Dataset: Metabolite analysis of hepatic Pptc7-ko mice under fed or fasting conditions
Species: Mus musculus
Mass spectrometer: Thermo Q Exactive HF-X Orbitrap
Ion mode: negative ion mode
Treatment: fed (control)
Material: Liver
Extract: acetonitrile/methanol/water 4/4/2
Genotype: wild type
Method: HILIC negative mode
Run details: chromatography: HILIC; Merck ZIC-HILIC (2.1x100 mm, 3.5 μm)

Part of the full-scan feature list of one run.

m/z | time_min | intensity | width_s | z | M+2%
217.0477 | 8.90 | 6.5e5 | 10 | - | -
99.0077 | 8.91 | 1.3e6 | 4 | 1 | -
84.9501 | 8.91 | 1.2e6 | 3 | - | -
140.9848 | 8.91 | 9.9e5 | 3 | - | -
244.0669 | 8.91 | 7.3e5 | 11 | 1 | -
113.0233 | 8.91 | 7.1e5 | 13 | - | -
148.9055 | 8.95 | 6.9e5 | 6 | - | -
140.9071 | 8.96 | 2.2e6 | 19 | 1 | -
119.9459 | 8.96 | 1.1e6 | 11 | - | -
381.0089 | 8.96 | 1.2e6 | 36 | - | -
71.0127 | 8.96 | 1.1e6 | 2 | - | -
140.9854 | 8.98 | 9.7e5 | 15 | - | -
139.9836 | 8.99 | 3.0e6 | 5 | - | -
141.0468 | 8.99 | 8.7e5 | 28 | - | -
202.0258 | 9.00 | 2.3e6 | 61 | - | -
75.0077 | 9.02 | 1.8e6 | 8 | - | -
119.9460 | 9.02 | 9.3e5 | 9 | - | -
283.0283 | 9.03 | 2.4e6 | 53 | - | -
116.0244 | 9.03 | 1.9e6 | 6 | - | -
374.9919 | 9.03 | 1.6e6 | 55 | - | -
220.9953 | 9.03 | 1.1e6 | 61 | - | -
299.0059 | 9.04 | 5.1e6 | 40 | - | -
218.0058 | 9.04 | 3.3e6 | 61 | 1 | -
94.9795 | 9.04 | 3.0e6 | 70 | - | -
129.0183 | 9.04 | 1.3e6 | 23 | - | -
99.0077 | 9.04 | 1.2e6 | 4 | - | -
135.9700 | 9.04 | 1.1e6 | 2 | - | -
148.9056 | 9.04 | 5.9e5 | 11 | - | -
103.0390 | 9.07 | 9.3e5 | 2 | - | -
99.0077 | 9.12 | 1.1e6 | 5 | - | -
130.0863 | 9.13 | 1.5e6 | 3 | - | -
135.9700 | 9.13 | 1.0e6 | 14 | - | -
146.0813 | 9.13 | 1.0e6 | 6 | - | -
359.0145 | 9.14 | 1.3e6 | 54 | - | -
85.0033 | 9.16 | 1.1e6 | 7 | - | -
131.0340 | 9.17 | 1.4e6 | 5 | - | -
114.9352 | 9.17 | 1.4e6 | 5 | - | -
99.0077 | 9.17 | 9.6e5 | 6 | - | -
116.0343 | 9.17 | 7.8e5 | 4 | - | -
84.9501 | 9.18 | 1.7e6 | 11 | - | -
84.9501 | 9.21 | 1.7e6 | 2 | - | -
219.9770 | 9.22 | 8.2e5 | 58 | - | -
255.0718 | 9.22 | 8.0e5 | 6 | - | -
198.0741 | 9.23 | 1.3e6 | 7 | 1 | -
274.0607 | 9.23 | 1.3e6 | 6 | 1 | -
204.0872 | 9.23 | 7.7e5 | 5 | - | -
296.1348 | 9.24 | 3.7e6 | 5 | 1 | -
90.0267 | 9.24 | 1.1e6 | 26 | - | -
258.0830 | 9.24 | 6.3e5 | 6 | 1 | -
176.0920 | 9.25 | 3.7e6 | 5 | 1 | -
84.9501 | 9.25 | 1.8e6 | 4 | - | -
146.0449 | 9.26 | 4.0e6 | 4 | 1 | -
149.0446 | 9.26 | 2.1e6 | 15 | - | -
120.0373 | 9.26 | 1.8e6 | 41 | - | -
125.0234 | 9.26 | 1.4e6 | 7 | - | -
180.0588 | 9.27 | 3.4e6 | 15 | - | -
367.1048 | 9.27 | 1.5e6 | 9 | - | -
165.0331 | 9.27 | 9.8e5 | 5 | - | -
152.9949 | 9.28 | 1.8e6 | 4 | - | -
222.0613 | 9.28 | 9.7e5 | 15 | - | -
174.9916 | 9.28 | 8.8e5 | 69 | - | -
85.0284 | 9.29 | 4.7e6 | 15 | - | -
240.0802 | 9.30 | 2.6e6 | 14 | 1 | -
95.0128 | 9.30 | 1.8e6 | 15 | 1 | -
225.0610 | 9.30 | 6.6e5 | 13 | - | -
308.0984 | 9.31 | 1.8e6 | 4 | 1 | -
269.0876 | 9.31 | 8.6e5 | 14 | - | -
321.0799 | 9.31 | 8.2e5 | 18 | - | -
144.0374 | 9.31 | 6.3e5 | 15 | - | -
178.9003 | 9.31 | 6.2e5 | 13 | - | -
214.8277 | 9.31 | 6.1e5 | 12 | - | -
241.8076 | 9.31 | 5.8e5 | 17 | - | -
87.0077 | 9.32 | 2.2e6 | 10 | - | -
140.9858 | 9.32 | 7.2e5 | 6 | - | -
83.0128 | 9.33 | 9.3e5 | 17 | - | -
131.0340 | 9.34 | 3.2e6 | 17 | - | -
204.0872 | 9.35 | 5.7e5 | 4 | - | -
99.0077 | 9.36 | 1.0e6 | 7 | - | -
181.0593 | 9.36 | 6.5e5 | 13 | - | -
97.0285 | 9.36 | 5.7e5 | 15 | - | -
222.1341 | 9.37 | 6.3e5 | 8 | - | -
125.0234 | 9.38 | 1.6e6 | 14 | - | -
102.0267 | 9.38 | 7.4e5 | 17 | - | -
87.0077 | 9.38 | 2.1e6 | 6 | - | -
146.0449 | 9.38 | 1.6e6 | 4 | - | -
360.1299 | 9.39 | 3.0e6 | 5 | 1 | 3
140.9851 | 9.39 | 7.0e5 | 7 | - | -
185.0212 | 9.40 | 3.7e6 | 3 | 1 | -
262.0694 | 9.40 | 1.5e6 | 5 | - | -
152.9949 | 9.40 | 9.5e5 | 4 | - | -
337.0441 | 9.40 | 6.9e5 | 5 | - | -
216.7957 | 9.40 | 6.7e5 | 7 | - | -
338.0558 | 9.40 | 6.5e5 | 5 | - | -
88.9690 | 9.40 | 5.9e5 | 12 | - | -
85.0033 | 9.41 | 9.0e5 | 46 | - | -
141.1264 | 9.41 | 7.3e5 | 9 | - | -
118.9499 | 9.41 | 6.6e5 | 9 | - | -
99.0077 | 9.42 | 1.1e6 | 4 | - | -
84.9501 | 9.46 | 1.6e6 | 7 | - | -
99.0077 | 9.46 | 1.4e6 | 2 | - | -
145.0608 | 9.47 | 7.2e5 | 5 | - | -
208.9852 | 9.49 | 3.1e6 | 27 | 1 | 37
114.9352 | 9.49 | 1.5e6 | 11 | - | -
111.0189 | 9.49 | 6.6e5 | 4 | - | -
112.9851 | 9.50 | 1.4e6 | 6 | - | -
128.0706 | 9.50 | 6.3e5 | 6 | - | -
120.0373 | 9.55 | 1.5e6 | 34 | - | -
105.0183 | 9.56 | 5.6e5 | 19 | - | -
141.0464 | 9.58 | 6.5e5 | 15 | - | -
114.9352 | 9.59 | 2.3e6 | 6 | 1 | -
145.0133 | 9.60 | 9.6e5 | 24 | 1 | -
254.9606 | 9.60 | 9.3e5 | 37 | - | -
119.9459 | 9.60 | 7.0e5 | 24 | - | -
295.1395 | 9.61 | 1.1e6 | 3 | - | -
173.0559 | 9.62 | 1.5e6 | 5 | - | -
114.9352 | 9.63 | 2.0e6 | 2 | - | -
111.0077 | 9.63 | 1.0e6 | 8 | - | -
116.0244 | 9.64 | 1.7e6 | 22 | - | -
116.9334 | 9.64 | 1.0e6 | 20 | - | -
121.0284 | 9.65 | 5.7e5 | 76 | - | -
408.0901 | 9.67 | 1.1e6 | 4 | 1 | -
148.9692 | 9.67 | 7.1e5 | 19 | - | -
391.9080 | 9.68 | 1.5e6 | 19 | 1 | 17
167.9308 | 9.69 | 1.1e6 | 20 | - | -
430.8350 | 9.69 | 6.1e5 | 15 | 1 | -
315.9267 | 9.69 | 6.0e5 | 20 | - | -
233.9777 | 9.69 | 5.6e5 | 35 | - | -
196.0720 | 9.70 | 2.0e6 | 6 | 1 | -
140.9856 | 9.70 | 8.0e5 | 15 | - | -
371.8678 | 9.70 | 5.9e5 | 15 | - | -
305.0444 | 9.70 | 5.5e5 | 6 | - | -
348.0868 | 9.70 | 1.9e6 | 5 | 1 | -
495.1189 | 9.70 | 7.9e5 | 5 | 1 | -
376.1181 | 9.72 | 1.6e6 | 4 | 1 | -
111.0077 | 9.74 | 1.2e6 | 6 | - | -
552.6885 | 9.74 | 9.7e5 | 3 | 2 | -
528.6887 | 9.75 | 5.9e5 | 3 | 2 | -
173.0083 | 9.76 | 3.8e6 | 26 | 1 | -
228.9930 | 9.76 | 2.8e6 | 22 | - | -
116.0243 | 9.76 | 1.6e6 | 13 | - | -
112.9869 | 9.76 | 1.3e6 | 20 | 1 | -
140.9854 | 9.76 | 6.3e5 | 10 | - | -
290.9447 | 9.77 | 1.9e6 | 12 | 1 | -
99.0076 | 9.77 | 1.7e6 | 4 | - | -
253.0310 | 9.77 | 1.1e6 | 28 | - | -
220.0069 | 9.77 | 1.1e6 | 5 | - | -
537.6647 | 9.77 | 9.8e5 | 4 | 2 | -
102.0186 | 9.77 | 7.1e5 | 29 | - | -
151.0173 | 9.78 | 3.8e6 | 4 | 1 | 4
132.8668 | 9.78 | 1.7e6 | 14 | - | -
111.0077 | 9.78 | 1.6e6 | 6 | - | -
132.0656 | 9.78 | 7.7e5 | 5 | - | -
196.0584 | 9.78 | 6.3e5 | 5 | - | -
129.0183 | 9.79 | 2.0e6 | 29 | - | -
207.0504 | 9.79 | 1.6e6 | 5 | - | -
124.0063 | 9.79 | 1.1e6 | 3 | - | -
88.0393 | 9.79 | 8.8e5 | 6 | - | -
79.9563 | 9.79 | 7.3e5 | 3 | - | -
525.6639 | 9.80 | 1.7e6 | 4 | 2 | -
513.6647 | 9.81 | 4.7e6 | 3 | 2 | -
501.6648 | 9.81 | 4.6e6 | 4 | 2 | -
71.0127 | 9.81 | 1.8e6 | 18 | - | -
99.0077 | 9.81 | 1.5e6 | 9 | - | -
512.6567 | 9.81 | 1.3e6 | 4 | 2 | -
524.6562 | 9.81 | 1.1e6 | 3 | 2 | -
114.9352 | 9.82 | 3.2e6 | 25 | - | -
116.9334 | 9.82 | 1.6e6 | 17 | - | -
223.7978 | 9.82 | 8.0e5 | 12 | - | -
351.0565 | 9.83 | 2.4e6 | 5 | - | -
113.0234 | 9.83 | 1.9e6 | 16 | - | -
274.9498 | 9.83 | 6.8e5 | 7 | - | -
330.9792 | 9.83 | 6.2e5 | 5 | - | -
234.9908 | 9.83 | 6.1e5 | 6 | - | -
216.8296 | 9.83 | 5.5e5 | 10 | - | -
116.0060 | 9.83 | 5.4e5 | 7 | - | -
175.7134 | 9.83 | 5.4e5 | 6 | - | -
212.8341 | 9.84 | 1.2e6 | 12 | - | -
511.6477 | 9.84 | 8.9e5 | 3 | 2 | -
257.0276 | 9.84 | 8.5e5 | 6 | - | -
174.0162 | 9.84 | 6.6e5 | 8 | - | -
141.1264 | 9.84 | 5.6e5 | 5 | - | -
487.6494 | 9.84 | 2.0e6 | 3 | 2 | -
140.9071 | 9.84 | 1.2e6 | 8 | - | -
214.8321 | 9.84 | 1.2e6 | 13 | - | -
141.1232 | 9.84 | 8.5e5 | 17 | - | -
270.1014 | 9.84 | 6.4e5 | 35 | - | -
221.7998 | 9.84 | 6.0e5 | 12 | - | -
499.6489 | 9.84 | 6.0e5 | 3 | - | -
174.9830 | 9.86 | 2.4e6 | 4 | - | -
486.6413 | 9.86 | 1.9e6 | 4 | 2 | -
260.0021 | 9.86 | 1.1e6 | 7 | - | -
174.4570 | 9.86 | 7.0e5 | 5 | - | -
175.5934 | 9.86 | 6.7e5 | 5 | - | -
175.1723 | 9.87 | 4.1e6 | 5 | - | -
175.0653 | 9.87 | 2.9e6 | 5 | 1 | -
253.0018 | 9.87 | 1.8e6 | 6 | - | -
178.0312 | 9.87 | 5.7e5 | 6 | - | -
166.0284 | 9.88 | 4.9e6 | 4 | 1 | 4
485.6333 | 9.89 | 9.1e5 | 4 | 2 | -
473.6337 | 9.89 | 6.4e5 | 3 | 2 | -
259.1296 | 9.90 | 1.2e6 | 5 | 1 | -
294.8878 | 9.92 | 5.4e5 | 11 | - | -
267.1083 | 9.93 | 2.0e6 | 5 | - | -
435.0659 | 9.95 | 6.1e5 | 3 | - | -
158.9382 | 9.96 | 2.8e6 | 13 | - | -
236.9526 | 9.96 | 1.1e6 | 11 | - | -
135.9700 | 9.96 | 1.1e6 | 31 | - | -
327.0458 | 9.96 | 9.0e5 | 4 | 1 | -
280.0283 | 9.96 | 5.1e6 | 7 | 1 | -
134.8936 | 9.96 | 3.7e6 | 5 | - | -
391.5710 | 9.96 | 1.8e6 | 4 | 2 | -
210.9310 | 9.96 | 1.6e6 | 10 | - | -
230.9964 | 9.96 | 1.2e6 | 6 | - | -
242.0513 | 9.96 | 9.6e5 | 10 | - | -
161.9127 | 9.96 | 8.6e5 | 5 | - | -
237.9499 | 9.96 | 8.6e5 | 11 | - | -
246.9913 | 9.96 | 6.9e5 | 3 | - | -
305.0445 | 9.96 | 6.8e5 | 8 | 1 | -
295.9200 | 9.96 | 5.9e5 | 10 | - | -
784.1501 | 9.97 | 4.7e6 | 4 | 1 | 8
84.9501 | 9.97 | 2.3e6 | 26 | - | -
272.8829 | 9.97 | 2.2e6 | 6 | - | -
608.0776 | 9.97 | 1.2e6 | 4 | 1 | -
136.8906 | 9.97 | 1.1e6 | 7 | - | -
195.9050 | 9.97 | 9.6e5 | 7 | 1 | -
177.0396 | 9.97 | 8.8e5 | 13 | - | -
806.1325 | 9.97 | 7.8e5 | 4 | 1 | -
117.9276 | 9.97 | 7.7e5 | 9 | - | -
96.9751 | 9.98 | 9.9e5 | 27 | - | -
314.9298 | 9.99 | 1.9e6 | 10 | - | -
116.0245 | 9.99 | 1.5e6 | 9 | - | -
315.9268 | 9.99 | 1.3e6 | 9 | - | -
362.1026 | 9.99 | 7.5e5 | 4 | - | -
216.9806 | 9.99 | 5.5e5 | 3 | - | -
232.9786 | 10.00 | 5.2e6 | 46 | - | -
208.9339 | 10.00 | 4.2e6 | 12 | - | -
310.9018 | 10.00 | 3.9e6 | 10 | - | -
292.8912 | 10.00 | 3.8e6 | 10 | - | -
173.9566 | 10.00 | 3.3e6 | 34 | 1 | -
391.9080 | 10.00 | 3.2e6 | 9 | 1 | 15
370.8683 | 10.00 | 3.0e6 | 9 | 1 | 17
174.9538 | 10.00 | 2.3e6 | 33 | - | -
233.9237 | 10.00 | 1.9e6 | 13 | 1 | 8
234.9211 | 10.00 | 1.4e6 | 13 | - | -
336.8983 | 10.00 | 1.2e6 | 13 | - | -
167.9309 | 10.00 | 1.1e6 | 9 | - | -
311.9013 | 10.00 | 8.1e5 | 10 | - | -
430.8350 | 10.00 | 7.8e5 | 10 | 1 | -
187.1080 | 10.00 | 7.1e5 | 5 | - | -
288.9087 | 10.00 | 6.5e5 | 10 | - | -
373.8972 | 10.00 | 6.2e5 | 8 | - | -
292.9456 | 10.01 | 2.1e6 | 37 | - | -
286.9117 | 10.01 | 1.7e6 | 10 | - | -
469.8850 | 10.01 | 8.4e5 | 7 | 1 | 21
293.8907 | 10.01 | 7.5e5 | 10 | - | -
155.9459 | 10.01 | 5.8e5 | 29 | - | -
312.8983 | 10.01 | 5.4e5 | 10 | - | -
366.0795 | 10.02 | 4.8e6 | 4 | 1 | 9
208.9844 | 10.03 | 2.3e6 | 3 | - | -
151.0117 | 10.03 | 1.7e6 | 4 | - | -
124.0977 | 10.03 | 1.4e6 | 2 | - | -
135.9441 | 10.03 | 9.9e5 | 6 | - | -
261.0282 | 10.03 | 6.5e5 | 5 | - | -
375.9496 | 10.04 | 4.2e6 | 3 | 1 | 15
303.0323 | 10.04 | 2.1e6 | 4 | - | -
453.9271 | 10.04 | 1.7e6 | 3 | 1 | 18
378.0973 | 10.04 | 1.4e6 | 3 | - | -
491.0947 | 10.04 | 7.3e5 | 3 | - | -
531.9045 | 10.04 | 6.4e5 | 2 | - | -
445.6020 | 10.04 | 5.9e5 | 3 | - | -
297.9723 | 10.05 | 3.9e6 | 6 | - | -
124.0326 | 10.06 | 4.1e6 | 4 | - | -
305.0810 | 10.08 | 4.5e6 | 4 | 1 | -
165.0396 | 10.08 | 4.2e6 | 11 | - | -
181.0281 | 10.08 | 1.1e6 | 3 | - | -
281.9962 | 10.08 | 1.0e6 | 9 | - | -
401.9463 | 10.08 | 6.4e5 | 7 | - | -
411.9830 | 10.08 | 6.0e5 | 7 | - | -
124.3442 | 10.09 | 1.1e6 | 5 | - | -
300.0722 | 10.09 | 5.6e5 | 2 | - | -
187.0024 | 10.10 | 1.1e6 | 7 | - | -
196.0278 | 10.10 | 9.4e5 | 4 | - | -
352.0638 | 10.10 | 5.6e5 | 3 | - | -
624.0657 | 10.11 | 5.1e6 | 5 | 1 | 23
749.0805 | 10.11 | 3.9e6 | 5 | 1 | -
150.0220 | 10.11 | 3.4e6 | 6 | - | -
874.0953 | 10.11 | 3.2e6 | 5 | 1 | 25
521.0333 | 10.11 | 1.2e6 | 4 | - | -
250.0190 | 10.11 | 8.4e5 | 4 | - | -
286.9778 | 10.11 | 8.0e5 | 7 | - | -
123.3702 | 10.11 | 7.8e5 | 4 | - | -
81.9605 | 10.11 | 6.3e5 | 5 | - | -
253.0562 | 10.11 | 5.8e5 | 8 | - | -
128.0064 | 10.11 | 5.6e5 | 6 | - | -
81.9521 | 10.11 | 4.1e6 | 6 | - | -
123.6677 | 10.11 | 1.8e6 | 3 | - | -
124.3465 | 10.11 | 1.7e6 | 3 | - | -
80.9641 | 10.11 | 1.5e6 | 10 | - | -
124.4175 | 10.11 | 1.4e6 | 4 | - | -
123.3712 | 10.11 | 1.4e6 | 3 | - | -
249.2745 | 10.11 | 1.4e6 | 2 | - | -
126.0933 | 10.11 | 1.2e6 | 4 | - | -
248.7658 | 10.11 | 1.1e6 | 3 | - | -
125.9099 | 10.11 | 1.1e6 | 4 | - | -
374.0364 | 10.11 | 1.0e6 | 3 | - | -
124.6478 | 10.11 | 9.6e5 | 4 | - | -
999.1094 | 10.11 | 9.5e5 | 5 | - | -
223.9323 | 10.11 | 9.0e5 | 6 | - | -
123.3029 | 10.11 | 8.6e5 | 4 | - | -
124.7167 | 10.11 | 6.2e5 | 6 | - | -
106.9799 | 10.12 | 2.2e6 | 6 | - | -
123.5952 | 10.12 | 1.2e6 | 4 | - | -
272.9996 | 10.13 | 8.3e5 | 8 | - | -
751.0780 | 10.13 | 8.1e5 | 6 | - | -
433.1130 | 10.13 | 7.3e5 | 4 | - | -
111.9461 | 10.13 | 7.3e5 | 6 | - | -
419.9566 | 10.13 | 6.6e5 | 8 | - | -
122.9960 | 10.13 | 5.6e5 | 6 | - | -
473.1012 | 10.14 | 4.0e6 | 3 | 1 | -
124.0781 | 10.14 | 1.6e6 | 7 | - | -
119.9749 | 10.14 | 1.5e6 | 7 | - | -
452.1375 | 10.14 | 1.4e6 | 3 | - | -
330.1303 | 10.15 | 2.6e6 | 5 | 1 | -
661.1037 | 10.15 | 9.8e5 | 3 | - | -
411.0746 | 10.16 | 3.7e6 | 4 | - | -
116.0706 | 10.16 | 1.7e6 | 11 | - | -
314.0993 | 10.16 | 1.5e6 | 4 | - | -
337.0774 | 10.16 | 1.2e6 | 10 | - | -
340.0671 | 10.16 | 1.2e6 | 3 | - | -
431.5866 | 10.16 | 1.1e6 | 2 | - | -
308.0984 | 10.16 | 8.4e5 | 4 | - | -
132.8669 | 10.16 | 6.0e5 | 11 | - | -
131.0341 | 10.17 | 2.5e6 | 8 | - | -
448.0122 | 10.17 | 2.5e6 | 2 | 1 | -
158.9382 | 10.17 | 2.5e6 | 11 | - | -
635.1544 | 10.17 | 2.3e6 | 2 | 1 | -
433.0565 | 10.17 | 2.2e6 | 5 | - | -
286.3700 | 10.17 | 1.2e6 | 4 | - | -
165.8780 | 10.17 | 5.9e5 | 3 | - | -
305.0447 | 10.18 | 2.0e6 | 5 | 1 | -
161.9127 | 10.18 | 1.6e6 | 5 | - | -
103.0026 | 10.18 | 9.5e5 | 11 | - | -
135.8938 | 10.18 | 8.6e5 | 5 | - | -
248.9729 | 10.18 | 6.4e5 | 31 | - | -
264.0404 | 10.18 | 5.9e5 | 4 | - | -
191.0190 | 10.19 | 1.6e6 | 5 | 1 | -
365.1348 | 10.19 | 1.0e6 | 5 | 1 | -
295.0601 | 10.19 | 7.8e5 | 3 | - | -
365.0183 | 10.19 | 7.3e5 | 3 | - | -
368.0629 | 10.20 | 2.6e6 | 5 | 1 | -
136.8906 | 10.20 | 2.3e6 | 6 | - | -
131.0340 | 10.20 | 2.3e6 | 6 | - | -
594.0619 | 10.20 | 2.0e6 | 4 | 1 | -
133.0133 | 10.20 | 1.6e6 | 6 | - | -
136.9902 | 10.20 | 1.2e6 | 8 | - | -
577.6889 | 10.20 | 1.2e6 | 4 | 2 | -
137.9856 | 10.20 | 9.1e5 | 5 | - | -
364.0816 | 10.20 | 7.0e5 | 3 | - | -
573.1264 | 10.21 | 3.2e6 | 4 | 1 | 9
241.0115 | 10.21 | 2.9e6 | 3 | 1 | -
595.1096 | 10.21 | 1.6e6 | 4 | 1 | -
136.0064 | 10.21 | 1.4e6 | 5 | - | -
135.9441 | 10.21 | 1.1e6 | 9 | - | -
117.9277 | 10.21 | 1.0e6 | 15 | - | -
308.0422 | 10.21 | 7.3e5 | 5 | - | -
468.0110 | 10.21 | 7.3e5 | 4 | - | -
194.9963 | 10.21 | 6.9e5 | 3 | - | -
378.1040 | 10.21 | 6.5e5 | 4 | - | -
460.0255 | 10.21 | 6.0e5 | 4 | - | -
273.1090 | 10.22 | 9.8e5 | 3 | - | -
538.0024 | 10.22 | 8.8e5 | 5 | 1 | 22
371.0376 | 10.23 | 6.1e5 | 5 | - | -
320.0731 | 10.24 | 2.5e6 | 4 | 1 | -
142.0193 | 10.24 | 2.4e6 | 31 | - | -
424.5789 | 10.24 | 1.7e6 | 4 | 2 | -
375.9496 | 10.24 | 1.5e6 | 8 | - | -
123.9165 | 10.24 | 1.4e6 | 2 | - | -
558.0641 | 10.24 | 1.0e6 | 5 | - | -
154.8752 | 10.24 | 8.8e5 | 3 | - | -
140.9069 | 10.24 | 8.0e5 | 3 | - | -
540.0537 | 10.24 | 6.2e5 | 5 | - | -
155.1246 | 10.25 | 8.7e5 | 2 | - | -
125.8991 | 10.25 | 8.3e5 | 23 | - | -
141.1233 | 10.25 | 7.9e5 | 2 | - | -
156.9900 | 10.26 | 2.2e6 | 33 | - | -
208.9844 | 10.26 | 2.2e6 | 5 | - | -
143.9904 | 10.26 | 9.3e5 | 7 | - | -
142.9976 | 10.26 | 6.9e5 | 23 | - | -
127.0002 | 10.26 | 6.4e5 | 26 | - | -
114.9352 | 10.27 | 1.5e6 | 26 | - | -
167.9308 | 10.27 | 8.2e5 | 4 | - | -
469.8850 | 10.27 | 7.9e5 | 4 | - | -
140.9853 | 10.27 | 6.0e5 | 8 | - | -
226.9959 | 10.27 | 5.4e5 | 14 | - | -
128.0343 | 10.28 | 2.0e6 | 16 | - | -
370.0686 | 10.28 | 9.4e5 | 4 | 1 | -
453.9270 | 10.28 | 5.9e5 | 7 | 1 | -
193.0347 | 10.30 | 3.2e6 | 9 | 1 | -
306.0763 | 10.30 | 1.8e6 | 5 | 1 | -
356.0589 | 10.30 | 1.7e6 | 4 | 1 | -
